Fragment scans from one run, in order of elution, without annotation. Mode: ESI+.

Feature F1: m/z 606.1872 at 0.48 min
peakList = {85.030: 4, 103.036: 2, 113.026: 5, 126.078: 10, 127.086: 3, 128.045: 19, 130.053: 2, 131.036: 6, 133.061: 4, 137.072: 2, 141.018: 6, 154.059: 3, 159.028: 9, 172.071: 100, 173.075: 6, 186.072: 2, 209.092: 3, 217.117: 3, 348.102: 87, 349.106: 17, 350.108: 4}

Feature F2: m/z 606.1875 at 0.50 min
peakList = {87.043: 3, 103.041: 2, 113.025: 5, 126.077: 10, 127.081: 3, 128.045: 12, 131.033: 2, 141.017: 9, 145.053: 2, 154.060: 4, 159.029: 5, 172.071: 100, 173.068: 7, 197.090: 3, 204.080: 3, 217.115: 4, 347.186: 2, 348.103: 87, 349.105: 15, 350.106: 3}

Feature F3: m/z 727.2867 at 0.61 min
peakList = {110.059: 8, 121.031: 14, 126.055: 16, 138.054: 22, 167.034: 28, 168.065: 13, 179.034: 19, 186.074: 26, 192.067: 8, 197.043: 34, 204.087: 42, 205.093: 10, 214.069: 12, 217.119: 85, 218.119: 13, 232.081: 15, 256.079: 9, 257.110: 8, 274.092: 100, 275.095: 21, 292.105: 29, 300.155: 13, 318.167: 14, 366.139: 16, 470.225: 9, 488.243: 10, 506.243: 38, 507.246: 8}

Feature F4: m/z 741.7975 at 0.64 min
peakList = {121.029: 21, 126.054: 24, 138.054: 31, 144.066: 13, 161.092: 25, 166.086: 20, 167.034: 39, 168.067: 34, 172.058: 12, 186.076: 19, 190.088: 12, 197.045: 36, 200.139: 12, 204.087: 48, 205.094: 14, 210.066: 13, 215.056: 19, 238.074: 15, 245.112: 18, 256.083: 13, 274.092: 100, 275.091: 13, 292.101: 38, 366.137: 17, 397.170: 15, 517.258: 15, 534.239: 31, 535.271: 26}

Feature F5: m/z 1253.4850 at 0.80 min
peakList = {126.055: 9, 138.053: 8, 168.064: 9, 186.076: 28, 189.087: 15, 204.087: 100, 205.090: 10, 274.092: 71, 275.095: 10, 288.155: 4, 292.102: 50, 293.106: 7, 306.165: 41, 307.169: 7, 348.103: 6, 352.119: 5, 366.138: 16, 495.180: 49, 496.183: 15, 509.246: 20, 657.235: 14, 658.238: 5, 800.339: 22, 801.345: 8, 948.327: 10, 949.333: 6, 962.391: 8, 1253.481: 11}

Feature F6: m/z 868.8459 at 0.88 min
peakList = {121.030: 6, 126.054: 8, 138.056: 9, 167.034: 32, 168.068: 8, 179.032: 11, 186.077: 18, 197.043: 28, 199.106: 10, 204.086: 26, 214.072: 7, 215.053: 7, 217.115: 14, 232.079: 9, 256.081: 18, 274.091: 100, 275.094: 15, 292.104: 33, 293.104: 7, 318.166: 7, 385.171: 7, 537.228: 8, 555.238: 18, 556.241: 8, 573.250: 28, 603.297: 14, 789.361: 29, 790.357: 13}

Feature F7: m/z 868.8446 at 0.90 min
peakList = {121.027: 10, 126.054: 6, 167.034: 23, 168.065: 8, 182.042: 6, 186.077: 15, 196.061: 6, 197.045: 27, 204.086: 24, 214.070: 7, 215.054: 7, 217.119: 18, 232.079: 7, 256.081: 13, 274.091: 100, 275.094: 18, 292.102: 35, 366.137: 8, 369.178: 8, 387.190: 7, 537.227: 9, 555.239: 22, 556.243: 7, 573.251: 36, 574.253: 11, 603.296: 15, 789.362: 26, 790.365: 13}

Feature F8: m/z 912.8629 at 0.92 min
peakList = {121.028: 6, 126.055: 10, 167.033: 17, 168.042: 8, 168.066: 6, 179.032: 8, 186.079: 10, 197.045: 9, 204.086: 31, 215.057: 9, 217.118: 9, 256.081: 15, 274.092: 100, 275.094: 17, 292.102: 17, 318.161: 6, 366.136: 12, 495.176: 10, 559.236: 10, 603.292: 7, 604.301: 7, 624.256: 7, 642.273: 11, 657.239: 6, 660.278: 28, 661.292: 8, 876.389: 24, 877.398: 15}

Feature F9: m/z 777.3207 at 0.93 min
peakList = {121.026: 17, 126.054: 23, 138.057: 23, 151.043: 14, 167.033: 53, 168.066: 20, 179.034: 21, 186.079: 20, 196.063: 16, 197.045: 25, 204.085: 56, 215.059: 15, 220.062: 12, 229.118: 24, 232.081: 16, 256.078: 21, 274.091: 100, 275.094: 19, 292.103: 50, 366.137: 17, 377.201: 13, 399.183: 17, 417.200: 14, 470.260: 17, 498.262: 14, 516.259: 32, 605.313: 44, 606.313: 26}

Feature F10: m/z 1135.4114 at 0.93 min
peakList = {121.028: 8, 126.056: 14, 138.055: 38, 166.049: 11, 167.035: 26, 168.065: 56, 169.068: 9, 172.059: 7, 179.034: 12, 186.076: 22, 197.044: 20, 204.087: 100, 205.092: 14, 256.082: 14, 274.091: 96, 275.096: 13, 292.102: 52, 293.106: 9, 366.139: 80, 367.140: 19, 528.189: 14, 554.210: 8, 657.235: 31, 658.234: 14, 755.288: 10, 858.327: 8, 874.348: 11, 1077.419: 9}

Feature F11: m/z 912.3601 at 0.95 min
peakList = {121.027: 12, 138.055: 12, 151.040: 6, 167.033: 24, 168.064: 8, 179.033: 12, 186.077: 12, 196.063: 7, 197.044: 14, 199.109: 9, 204.086: 25, 214.072: 7, 215.056: 6, 217.120: 10, 256.082: 16, 274.091: 100, 275.093: 17, 292.102: 30, 293.106: 8, 369.178: 6, 603.302: 8, 604.301: 7, 624.260: 9, 642.270: 15, 660.281: 23, 661.284: 9, 876.393: 23, 877.392: 13}

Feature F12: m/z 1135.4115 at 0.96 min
peakList = {121.029: 7, 126.054: 11, 138.056: 30, 139.058: 6, 167.035: 18, 168.066: 34, 186.077: 18, 197.045: 13, 204.086: 100, 205.090: 7, 214.070: 6, 215.053: 8, 232.081: 6, 256.083: 7, 274.092: 91, 275.092: 13, 292.103: 58, 366.138: 73, 367.144: 8, 368.147: 6, 528.191: 13, 657.232: 18, 658.235: 10, 690.238: 7, 755.288: 6, 857.320: 6, 858.337: 6, 1077.416: 13}

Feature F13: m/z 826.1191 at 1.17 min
peakList = {138.058: 2, 146.062: 3, 147.062: 3, 159.091: 3, 170.055: 2, 188.071: 57, 189.073: 5, 204.087: 3, 205.098: 14, 206.102: 3, 477.979: 3, 540.007: 4, 558.017: 2, 621.845: 3, 622.029: 100, 623.028: 18, 624.038: 4}

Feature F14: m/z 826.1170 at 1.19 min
peakList = {144.080: 2, 146.062: 4, 188.071: 44, 189.073: 3, 205.096: 8, 206.100: 4, 540.013: 3, 622.027: 100, 623.032: 22, 624.036: 3}

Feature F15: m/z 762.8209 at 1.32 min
peakList = {102.061: 10, 121.028: 43, 126.059: 17, 138.056: 13, 151.039: 13, 154.050: 11, 167.034: 29, 179.033: 21, 184.055: 15, 186.073: 15, 196.061: 12, 197.047: 32, 201.121: 11, 204.087: 26, 242.112: 12, 256.074: 19, 274.091: 100, 275.094: 24, 292.103: 43, 316.108: 11, 317.103: 12, 341.183: 12, 366.134: 13, 371.191: 11, 442.223: 12, 460.234: 14, 577.317: 49, 578.313: 12}

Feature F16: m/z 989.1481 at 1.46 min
peakList = {106.067: 14, 146.060: 3, 147.087: 4, 151.086: 14, 160.043: 8, 174.059: 20, 175.085: 25, 186.079: 3, 189.070: 8, 191.085: 17, 201.066: 4, 204.087: 5, 209.091: 5, 261.106: 6, 262.087: 4, 278.125: 3, 279.116: 15, 290.089: 3, 306.129: 4, 307.111: 74, 308.114: 11, 324.137: 100, 325.140: 22, 326.132: 6, 366.141: 4, 368.126: 26, 369.128: 5, 622.033: 3}

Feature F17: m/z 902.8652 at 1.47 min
peakList = {126.055: 19, 138.056: 21, 145.052: 18, 163.059: 27, 164.066: 13, 168.066: 21, 186.076: 22, 203.104: 46, 204.087: 100, 245.136: 13, 255.105: 16, 279.113: 10, 316.190: 13, 324.142: 12, 357.160: 13, 366.136: 17, 368.190: 20, 386.199: 11, 483.243: 13, 528.199: 10, 543.279: 13, 571.277: 22, 572.279: 11, 588.299: 41, 690.247: 10, 791.368: 40, 792.383: 34, 793.373: 11}

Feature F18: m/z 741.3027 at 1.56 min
peakList = {121.029: 10, 126.054: 8, 167.033: 27, 168.065: 8, 179.034: 12, 186.076: 11, 189.086: 25, 196.061: 7, 197.044: 22, 201.123: 8, 204.087: 16, 214.071: 10, 215.054: 8, 219.134: 8, 229.118: 14, 256.080: 13, 274.092: 100, 275.096: 20, 292.102: 28, 306.165: 16, 316.149: 9, 324.136: 7, 399.186: 7, 417.198: 8, 498.254: 10, 516.264: 8, 534.276: 35, 535.279: 16}

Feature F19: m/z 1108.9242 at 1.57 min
peakList = {106.064: 7, 138.055: 7, 174.058: 7, 175.087: 9, 186.077: 8, 191.086: 11, 204.087: 24, 209.090: 9, 274.091: 31, 275.095: 6, 279.111: 7, 292.102: 19, 306.127: 6, 306.163: 6, 307.111: 22, 324.137: 100, 325.140: 26, 326.138: 10, 366.140: 10, 368.126: 59, 369.128: 15, 370.114: 8, 417.200: 7, 495.179: 17, 534.277: 44, 535.283: 15, 737.351: 8, 1028.438: 7}

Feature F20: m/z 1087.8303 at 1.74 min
peakList = {83.050: 17, 100.076: 100, 100.111: 89, 101.115: 9, 118.085: 29, 127.099: 11, 138.053: 10, 144.068: 13, 144.102: 94, 155.093: 10, 155.119: 13, 162.106: 11, 185.129: 20, 186.077: 21, 204.086: 26, 205.084: 8, 242.080: 11, 274.091: 18, 299.172: 24, 303.094: 9, 324.141: 10, 329.082: 10, 366.140: 10, 724.727: 11, 726.215: 15, 727.217: 8, 1016.188: 9}

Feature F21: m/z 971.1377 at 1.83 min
peakList = {106.065: 25, 160.042: 15, 164.054: 3, 174.055: 19, 192.048: 23, 193.054: 3, 204.087: 2, 211.071: 5, 274.091: 3, 305.093: 3, 333.089: 6, 350.116: 32, 351.119: 7, 352.115: 2, 622.028: 100, 623.032: 15, 624.032: 3}

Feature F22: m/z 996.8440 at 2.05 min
peakList = {130.048: 8, 160.042: 48, 187.115: 11, 191.077: 8, 204.092: 8, 234.145: 9, 284.201: 10, 319.233: 9, 336.236: 8, 337.254: 15, 338.253: 8, 350.114: 15, 355.261: 8, 380.136: 8, 462.265: 100, 463.268: 62, 464.267: 15, 478.256: 26, 480.275: 76, 481.281: 30, 498.293: 36, 499.298: 16, 514.284: 21, 517.301: 10, 533.332: 13, 539.278: 9, 701.231: 9, 806.434: 8}

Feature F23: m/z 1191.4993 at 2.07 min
peakList = {337.253: 13, 338.255: 3, 462.267: 100, 463.270: 31, 464.268: 10, 478.260: 4, 480.277: 70, 481.279: 20, 482.278: 6, 496.269: 2, 498.287: 64, 499.291: 19, 500.286: 4, 516.298: 14, 517.301: 4, 995.567: 4, 1013.577: 12, 1014.582: 8, 1015.582: 4, 1029.575: 2, 1031.586: 15, 1032.591: 10, 1033.587: 4, 1093.530: 4, 1094.541: 2, 1111.545: 8, 1112.547: 5, 1113.545: 3}

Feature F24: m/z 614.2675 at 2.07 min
peakList = {126.022: 10, 148.002: 2, 159.117: 3, 199.148: 5, 208.063: 9, 209.131: 5, 213.164: 4, 225.162: 3, 227.142: 8, 227.177: 4, 241.193: 4, 295.205: 2, 309.260: 3, 319.241: 12, 320.246: 4, 337.251: 39, 338.255: 11, 339.261: 2, 366.173: 2, 420.223: 2, 462.266: 100, 463.268: 31, 464.268: 8, 480.275: 17, 481.278: 6, 498.285: 6, 499.290: 2, 536.233: 2}

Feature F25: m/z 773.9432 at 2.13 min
peakList = {126.022: 61, 127.024: 3, 145.102: 3, 147.117: 3, 159.117: 6, 161.131: 7, 173.135: 3, 175.148: 3, 208.064: 6, 213.163: 3, 288.124: 3, 300.124: 3, 314.141: 3, 319.240: 11, 320.243: 3, 337.252: 30, 338.253: 7, 355.261: 18, 356.265: 6, 450.264: 4, 462.265: 55, 463.268: 19, 464.266: 5, 480.276: 100, 481.279: 27, 482.276: 6, 498.288: 15, 499.289: 5}

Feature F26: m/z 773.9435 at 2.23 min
peakList = {126.021: 4, 199.150: 2, 208.064: 4, 209.132: 3, 213.164: 2, 227.144: 5, 319.240: 8, 320.245: 4, 337.252: 26, 338.254: 8, 352.156: 3, 462.266: 100, 463.270: 31, 464.268: 8, 480.277: 29, 481.280: 10, 482.277: 3, 498.287: 12, 499.288: 4, 516.297: 3}

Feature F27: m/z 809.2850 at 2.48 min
peakList = {160.042: 7, 184.073: 8, 187.090: 6, 205.096: 13, 215.118: 6, 231.098: 6, 255.111: 11, 256.121: 8, 283.110: 9, 283.148: 6, 299.138: 100, 300.141: 25, 301.116: 29, 317.115: 12, 327.130: 20, 328.146: 7, 333.086: 7, 409.139: 10, 411.157: 9, 455.163: 6, 475.135: 6, 475.168: 7, 515.221: 9, 586.177: 9, 587.188: 8, 603.181: 12, 791.269: 8, 809.284: 70}

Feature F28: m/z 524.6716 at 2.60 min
peakList = {106.065: 32, 114.037: 29, 115.021: 6, 115.041: 4, 146.061: 8, 160.043: 100, 161.047: 11, 162.040: 6, 163.086: 10, 173.071: 19, 174.058: 4, 191.081: 12, 201.065: 22, 203.081: 5, 208.109: 6, 213.064: 13, 214.069: 5, 217.063: 7, 218.027: 4, 241.058: 9, 248.103: 5, 251.120: 5, 259.070: 21, 260.075: 4, 287.083: 5, 333.089: 31, 334.093: 7, 438.180: 4}

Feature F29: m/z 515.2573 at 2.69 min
peakList = {145.101: 7, 147.121: 9, 149.129: 7, 159.117: 4, 160.048: 4, 161.092: 4, 188.106: 5, 189.113: 7, 190.128: 6, 199.022: 7, 199.151: 5, 213.163: 4, 217.035: 13, 217.146: 7, 252.070: 9, 255.211: 7, 258.078: 6, 261.105: 5, 270.080: 17, 271.088: 5, 275.132: 5, 298.110: 100, 299.114: 13, 300.104: 6, 333.088: 4, 337.235: 5, 339.194: 4, 499.224: 8}

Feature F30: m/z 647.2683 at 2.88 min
peakList = {115.039: 6, 190.087: 10, 205.097: 5, 207.112: 4, 255.112: 10, 256.116: 3, 271.106: 4, 283.109: 5, 285.122: 4, 286.130: 6, 287.138: 4, 299.138: 100, 300.142: 17, 301.117: 9, 326.125: 4, 327.133: 13, 328.138: 4, 329.149: 6, 331.127: 4, 397.169: 4, 411.150: 4, 413.171: 5, 441.165: 12, 442.169: 3, 443.179: 13, 444.186: 5, 515.229: 3, 647.270: 32}

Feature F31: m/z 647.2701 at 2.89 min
peakList = {115.040: 8, 148.075: 5, 187.085: 4, 190.085: 10, 205.098: 6, 229.097: 4, 255.111: 15, 271.108: 6, 271.142: 4, 281.128: 4, 283.109: 5, 285.123: 4, 286.128: 6, 287.136: 4, 299.139: 100, 300.141: 19, 301.119: 11, 326.123: 4, 327.134: 16, 329.148: 5, 331.128: 4, 411.154: 6, 413.171: 5, 441.166: 12, 443.182: 13, 444.182: 5, 515.227: 4, 647.268: 24}

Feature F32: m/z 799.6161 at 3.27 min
peakList = {104.107: 19, 105.111: 2, 184.073: 67, 185.077: 4, 258.111: 3, 299.260: 3, 464.314: 8, 465.316: 2, 482.323: 100, 483.326: 26, 484.330: 4}

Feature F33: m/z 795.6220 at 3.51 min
peakList = {104.107: 22, 184.074: 100, 185.077: 6, 313.273: 2, 478.327: 8, 479.333: 2, 496.339: 92, 497.342: 24, 498.346: 4}

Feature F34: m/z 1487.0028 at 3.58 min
peakList = {104.107: 7, 184.074: 8, 478.329: 3, 496.341: 100, 497.344: 21, 498.345: 4, 599.439: 3, 991.672: 53, 992.675: 25, 993.679: 7}

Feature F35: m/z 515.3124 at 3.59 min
peakList = {86.096: 5, 104.107: 50, 105.109: 3, 146.982: 24, 164.992: 3, 176.993: 2, 184.073: 4, 216.978: 3, 313.273: 27, 314.276: 4, 415.222: 3, 459.248: 100, 460.252: 15, 478.329: 6, 479.331: 2}

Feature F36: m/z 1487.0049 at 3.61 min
peakList = {104.107: 8, 184.074: 7, 478.330: 3, 496.341: 100, 497.344: 20, 498.346: 3, 599.439: 3, 991.673: 55, 992.676: 24, 993.678: 7}

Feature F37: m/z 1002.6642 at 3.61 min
peakList = {104.107: 34, 105.109: 3, 184.073: 33, 185.077: 2, 459.248: 23, 460.250: 7, 478.329: 6, 496.340: 100, 497.341: 30, 498.346: 5, 508.339: 6, 509.340: 3, 510.353: 3, 518.321: 70, 519.324: 18, 520.328: 3, 599.443: 2, 991.670: 13, 992.674: 7, 993.683: 2}

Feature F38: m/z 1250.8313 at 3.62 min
peakList = {104.106: 19, 105.109: 2, 184.073: 32, 459.248: 7, 460.255: 2, 478.328: 4, 496.339: 100, 497.342: 27, 498.344: 4, 510.353: 5, 518.322: 47, 519.324: 14, 520.330: 3, 599.444: 5, 760.585: 6, 991.674: 19, 992.674: 10, 993.674: 5, 1013.651: 15, 1014.655: 9, 1015.650: 3}

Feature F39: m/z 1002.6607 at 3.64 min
peakList = {104.107: 39, 119.124: 3, 184.074: 46, 185.077: 4, 258.109: 2, 339.287: 5, 459.247: 16, 460.254: 6, 478.262: 3, 478.325: 3, 496.339: 100, 497.343: 27, 498.346: 6, 504.346: 3, 508.339: 3, 510.356: 11, 518.219: 2, 518.320: 29, 519.324: 15, 520.331: 3, 522.354: 9, 523.359: 3, 524.349: 3, 546.332: 3, 600.429: 2, 991.669: 8, 992.672: 3, 1002.655: 3}

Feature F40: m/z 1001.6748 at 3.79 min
peakList = {104.107: 16, 184.073: 29, 480.344: 44, 481.348: 10, 482.357: 6, 504.343: 5, 522.355: 100, 523.357: 28, 524.359: 5, 1001.688: 8}

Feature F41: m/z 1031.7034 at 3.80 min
peakList = {104.107: 38, 184.074: 80, 185.076: 4, 485.258: 3, 492.342: 8, 504.345: 7, 505.342: 3, 510.355: 100, 511.358: 24, 512.360: 5, 522.356: 95, 523.357: 29, 524.363: 6, 536.368: 3, 544.335: 6, 1031.703: 25}

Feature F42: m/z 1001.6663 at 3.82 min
peakList = {104.107: 16, 184.074: 43, 258.113: 2, 480.344: 14, 481.347: 5, 482.356: 3, 496.336: 4, 504.345: 7, 510.355: 4, 522.355: 100, 523.358: 28, 524.360: 6}

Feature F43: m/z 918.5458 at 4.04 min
peakList = {88.039: 4, 106.049: 11, 155.010: 16, 173.021: 7, 184.074: 7, 186.017: 2, 242.041: 3, 260.056: 6, 267.268: 3, 341.305: 100, 342.307: 29, 343.310: 4, 354.300: 10, 355.304: 3, 421.269: 27, 422.273: 9, 496.332: 3, 508.303: 11, 509.301: 3, 522.357: 3, 523.356: 4, 526.311: 17, 527.314: 5}

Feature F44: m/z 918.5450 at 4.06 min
peakList = {88.038: 7, 89.044: 3, 104.105: 5, 106.050: 11, 155.011: 18, 173.020: 7, 184.073: 46, 185.076: 4, 242.045: 2, 260.053: 7, 267.270: 6, 268.272: 3, 341.304: 100, 342.308: 28, 343.308: 3, 354.301: 15, 355.305: 5, 421.270: 31, 422.275: 5, 496.339: 3, 508.298: 10, 509.303: 3, 510.302: 3, 522.353: 5, 523.359: 3, 524.368: 15, 526.309: 17, 527.313: 3}

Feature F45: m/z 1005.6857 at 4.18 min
peakList = {184.073: 100, 185.076: 5, 506.358: 2, 524.370: 52, 525.373: 14, 526.380: 2}

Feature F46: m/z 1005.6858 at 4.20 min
peakList = {104.106: 7, 184.073: 100, 185.077: 6, 341.305: 3, 506.359: 5, 507.363: 2, 522.355: 2, 524.370: 95, 525.372: 25, 526.375: 6}

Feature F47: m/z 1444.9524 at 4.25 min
peakList = {216.065: 2, 310.309: 2, 341.304: 23, 342.308: 8, 421.271: 4, 464.313: 19, 465.315: 5, 482.323: 100, 483.326: 29, 484.327: 5, 524.372: 3, 963.639: 3, 964.640: 2}

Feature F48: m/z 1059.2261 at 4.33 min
peakList = {86.096: 2, 104.107: 40, 105.110: 5, 184.073: 31, 185.076: 3, 258.112: 2, 487.279: 22, 488.283: 10, 506.360: 7, 524.239: 3, 524.370: 100, 525.374: 32, 526.376: 8, 536.368: 4, 537.372: 2, 538.384: 4, 546.352: 68, 547.291: 3, 547.355: 21, 548.355: 4, 627.462: 3, 1047.733: 14, 1048.739: 10, 1049.732: 2}

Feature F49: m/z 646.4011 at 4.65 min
peakList = {165.089: 2, 166.095: 3, 167.098: 3, 184.072: 2, 187.073: 2, 199.021: 12, 217.029: 2, 451.368: 2, 468.356: 2, 469.365: 100, 470.367: 30, 471.372: 9, 627.385: 3, 646.396: 6}

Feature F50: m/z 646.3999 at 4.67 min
peakList = {165.091: 3, 166.092: 3, 181.010: 2, 184.069: 3, 199.021: 12, 217.032: 2, 468.359: 2, 469.364: 100, 470.366: 28, 471.370: 7, 627.383: 2, 646.401: 7}

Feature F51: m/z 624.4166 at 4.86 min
peakList = {125.991: 3, 165.091: 69, 166.094: 6, 289.943: 3, 331.954: 3, 351.960: 3, 393.969: 5, 413.978: 5, 415.974: 4, 455.987: 3, 475.993: 3, 477.988: 7, 478.980: 2, 540.005: 16, 541.010: 3, 558.018: 6, 622.029: 100}

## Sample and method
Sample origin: Mus musculus
Mass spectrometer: impact
Material: feces
Genotype: ApoE knockout
Title: ApoE-Knockout Mice Hypoxia Antibiotics
